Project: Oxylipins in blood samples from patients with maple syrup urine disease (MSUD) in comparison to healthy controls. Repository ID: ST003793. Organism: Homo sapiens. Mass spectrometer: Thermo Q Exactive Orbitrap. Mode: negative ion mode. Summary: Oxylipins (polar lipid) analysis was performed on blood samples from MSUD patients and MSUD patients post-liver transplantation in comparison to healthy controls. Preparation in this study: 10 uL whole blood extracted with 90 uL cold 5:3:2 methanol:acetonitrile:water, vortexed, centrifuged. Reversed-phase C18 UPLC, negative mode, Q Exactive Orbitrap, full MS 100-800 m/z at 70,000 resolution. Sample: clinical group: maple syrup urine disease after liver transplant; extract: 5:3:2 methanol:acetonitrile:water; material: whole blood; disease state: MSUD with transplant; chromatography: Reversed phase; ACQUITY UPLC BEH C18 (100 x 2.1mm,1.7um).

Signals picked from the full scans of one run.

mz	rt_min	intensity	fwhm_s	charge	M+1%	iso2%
309.208	3.22	5.2e5	4	1	19	-
291.197	3.22	2.3e5	3	1	20	-
509.274	3.22	2.1e5	4	-	-	-
209.154	3.22	1.0e5	7	-	-	-
178.979	3.22	9.2e4	33	-	-	-
543.258	3.22	8.2e4	4	-	-	-
193.086	3.24	1.9e5	3	-	-	-
497.276	3.24	1.5e5	3	1	25	-
393.265	3.24	1.3e5	2	-	-	-
178.948	3.24	1.2e5	89	-	-	-
594.306	3.24	2.0e5	3	1	31	-
160.975	3.24	1.7e5	2	-	-	-
636.316	3.24	1.5e5	7	1	30	-
494.289	3.24	1.4e5	3	-	-	-
554.310	3.24	9.5e4	3	-	-	-
630.307	3.25	4.5e5	4	1	37	-
239.129	3.25	2.3e5	3	-	-	-
446.292	3.26	6.0e5	3	1	29	-
565.302	3.26	1.2e5	4	1	40	-
268.639	3.26	1.0e5	5	2	57	-
403.151	3.26	8.5e4	3	-	-	-
297.048	3.26	7.5e4	3	-	-	-
160.975	3.27	1.8e5	3	-	-	-
477.213	3.27	1.4e5	6	1	25	-
592.254	3.27	1.3e5	8	-	-	-
448.308	3.27	1.1e5	3	-	-	-
371.190	3.27	7.5e4	4	-	-	-
602.312	3.28	3.3e5	6	1	32	-
616.251	3.29	1.4e5	7	1	30	-
556.269	3.29	9.9e4	6	-	-	-
627.376	3.29	4.2e5	3	1	36	11
512.269	3.29	1.7e5	4	1	43	-
510.284	3.29	1.5e5	10	1	31	-
550.280	3.29	1.3e5	11	-	-	-
641.226	3.29	7.3e4	37	-	-	-
293.176	3.29	7.2e4	4	-	-	-
223.134	3.30	1.6e5	3	-	-	-
397.260	3.30	1.1e5	22	-	-	-
399.221	3.30	1.0e5	3	-	-	-
255.631	3.30	1.9e5	4	2	31	-
373.202	3.30	7.2e4	9	-	-	-
576.295	3.31	4.6e5	4	1	32	-
576.259	3.32	1.3e5	8	-	-	-
143.010	3.32	7.4e4	165	-	-	-
160.892	3.33	4.4e5	194	-	-	-
156.894	3.33	4.0e5	195	-	-	-
173.030	3.33	2.5e5	139	-	-	-
288.937	3.33	2.1e5	29	1	17	-
628.248	3.33	1.6e5	3	-	-	-
155.107	3.33	1.0e5	3	-	-	-
620.321	3.33	9.0e4	12	-	-	-
407.280	3.33	7.3e4	2	-	-	-
427.217	3.33	7.1e4	3	-	-	-
318.980	3.34	3.4e5	3	-	-	-
203.060	3.34	2.5e5	35	-	-	-
594.306	3.34	2.0e5	3	1	32	-
362.970	3.34	1.9e5	3	-	-	-
556.248	3.34	1.3e5	3	-	-	-
670.302	3.34	1.3e5	3	-	-	-
634.265	3.34	1.2e5	3	-	-	-
596.257	3.34	9.0e4	2	-	-	-
625.343	3.34	9.0e4	3	-	-	-
478.264	3.34	7.7e4	3	-	-	-
309.207	3.35	4.9e5	3	1	20	-
244.138	3.35	2.0e5	4	1	18	-
160.975	3.35	1.8e5	4	-	-	-
291.197	3.35	1.7e5	3	-	-	-
204.966	3.36	6.9e4	68	-	-	-
389.270	3.36	1.8e5	3	1	29	-
321.147	3.36	1.6e5	4	-	-	-
295.228	3.36	1.1e5	2	-	-	-
484.328	3.36	9.6e4	3	-	-	-
427.234	3.37	6.0e5	8	1	25	-
491.287	3.37	1.0e5	3	-	-	-
417.205	3.37	7.2e4	6	-	-	-
242.943	3.38	3.7e5	32	-	-	-
265.144	3.38	2.2e5	3	-	-	-
567.318	3.38	2.0e5	3	1	35	-
285.065	3.38	1.9e5	3	-	-	-
301.121	3.38	9.2e4	4	-	-	-
253.106	3.38	7.2e4	4	-	-	-
532.268	3.38	5.7e5	6	1	30	-
560.300	3.38	1.5e5	4	1	35	-
297.047	3.38	1.2e5	3	-	-	-
337.168	3.38	8.0e4	5	-	-	-
459.203	3.39	3.8e5	3	1	30	-
463.233	3.39	1.5e5	5	1	30	-
494.290	3.39	1.2e5	4	-	-	-
217.112	3.39	9.4e4	35	-	-	-
505.302	3.39	7.2e4	4	-	-	-
476.246	3.40	1.9e5	5	1	34	-
387.115	3.40	6.9e4	90	-	-	-
194.883	3.41	1.8e5	159	-	-	-
581.241	3.41	7.7e4	2	-	-	-
534.251	3.41	4.7e5	4	1	32	-
164.895	3.41	2.5e5	194	-	-	-
540.239	3.41	1.7e5	3	-	-	-
289.625	3.41	1.7e5	4	2	35	-
180.972	3.41	1.4e5	36	-	-	-
320.610	3.41	8.2e4	4	-	-	-
520.268	3.41	7.5e4	4	-	-	-
256.629	3.42	2.0e5	4	2	39	-
160.975	3.42	1.8e5	17	-	-	-
310.931	3.42	1.3e5	30	-	-	-
545.205	3.42	9.1e4	5	-	-	-
190.888	3.42	7.6e4	95	-	-	-
226.966	3.43	2.0e5	36	-	-	-
495.297	3.43	1.9e5	3	1	33	-
627.376	3.43	1.7e5	3	1	38	-
397.206	3.43	1.3e5	3	-	-	-
446.172	3.44	1.0e5	4	-	-	-
190.882	3.44	8.1e4	102	-	-	-
241.144	3.44	1.2e5	9	-	-	-
580.326	3.45	1.9e5	3	1	34	-
221.118	3.45	1.7e5	4	-	-	-
283.109	3.45	1.0e5	4	-	-	-
313.120	3.45	2.4e5	4	1	21	-
449.150	3.46	3.6e5	3	1	21	-
183.102	3.46	1.4e5	5	-	-	-
287.144	3.47	2.7e5	3	-	-	-
295.192	3.47	2.1e5	4	1	18	-
268.117	3.47	1.8e5	3	-	-	-
187.133	3.47	4.6e5	3	1	11	-
159.893	3.47	4.3e5	205	-	-	-
161.893	3.47	2.6e5	189	-	-	-
379.211	3.47	1.6e5	4	1	21	-
558.284	3.47	1.5e5	4	1	33	-
554.311	3.48	1.8e5	4	1	26	-
625.231	3.48	1.4e5	5	-	-	-
604.329	3.48	1.1e5	3	1	34	-
556.326	3.49	3.1e5	3	-	-	-
534.285	3.49	1.2e5	6	1	31	-
492.274	3.49	2.6e5	4	1	31	-
270.208	3.49	2.0e5	3	-	-	-
179.143	3.49	7.0e4	4	-	-	-
419.206	3.50	3.7e5	4	1	23	-
265.144	3.50	2.0e5	3	-	-	-
165.091	3.50	1.7e5	3	-	-	-
141.091	3.50	9.9e4	6	-	-	-
191.107	3.50	1.6e5	3	-	-	-
188.884	3.50	1.0e5	135	-	-	-
297.125	3.50	8.2e4	3	-	-	-
295.228	3.51	7.8e4	3	-	-	-
321.147	3.52	2.6e5	3	1	14	-
508.268	3.52	7.5e4	3	-	-	-
567.318	3.52	3.4e5	3	1	35	-
255.160	3.52	2.4e5	3	1	15	-
377.195	3.53	1.2e5	3	-	-	-
566.277	3.54	4.8e5	3	1	29	-
303.669	3.54	4.4e5	3	2	36	-
608.345	3.54	3.1e5	3	1	34	-
466.258	3.54	1.2e5	4	-	-	-
223.134	3.54	8.4e4	4	-	-	-
634.265	3.54	6.9e4	3	-	-	-
565.302	3.54	3.2e5	3	1	27	-
625.361	3.54	2.1e5	2	1	39	-
425.201	3.54	1.7e5	3	1	26	-
491.193	3.54	1.4e5	3	1	24	-
624.295	3.54	1.1e5	4	1	32	-
556.248	3.54	7.7e4	3	-	-	-
359.190	3.54	7.6e4	3	-	-	-
628.249	3.54	7.5e4	4	-	-	-
386.165	3.55	6.8e4	3	-	-	-
580.326	3.55	1.2e5	3	1	29	-
211.134	3.56	3.6e5	3	1	14	-
459.203	3.56	2.9e5	3	1	31	-
407.281	3.57	1.8e5	2	1	27	-
446.292	3.57	1.7e5	8	1	33	-
309.669	3.57	1.6e5	3	2	44	-
453.286	3.57	1.4e5	2	1	25	-
604.329	3.57	9.4e4	3	-	-	-
448.308	3.57	8.5e4	3	-	-	-
620.345	3.57	6.8e4	2	-	-	-
611.381	3.58	1.5e5	3	1	35	-
389.270	3.59	1.5e5	3	1	31	-
295.192	3.59	1.6e5	10	1	26	-
471.242	3.60	7.0e4	3	-	-	-
492.274	3.60	3.5e5	3	1	24	-
333.208	3.60	3.5e5	3	-	-	-
315.197	3.60	9.3e4	3	-	-	-
597.365	3.61	3.7e5	3	1	41	-
601.323	3.61	8.8e4	3	-	-	-
421.222	3.62	1.4e5	18	1	33	-
357.265	3.62	1.9e5	4	1	21	-
567.318	3.62	1.2e5	3	1	38	-
602.312	3.63	6.1e5	5	1	32	-
185.118	3.63	3.9e5	5	1	12	-
515.122	3.63	1.1e5	3	-	-	-
556.332	3.64	6.1e5	3	1	34	-
527.190	3.64	4.1e5	3	1	29	-
153.127	3.64	2.8e5	3	-	-	-
197.118	3.64	1.3e5	4	-	-	-
191.883	3.64	1.3e5	130	-	-	-
624.296	3.64	1.1e5	2	-	-	-
319.166	3.64	7.4e4	3	-	-	-
476.242	3.64	7.4e4	6	-	-	-
283.109	3.64	1.3e5	3	-	-	-
377.194	3.64	9.5e4	3	-	-	-
239.129	3.65	5.3e5	3	1	16	-
376.200	3.65	4.0e5	3	2	46	-
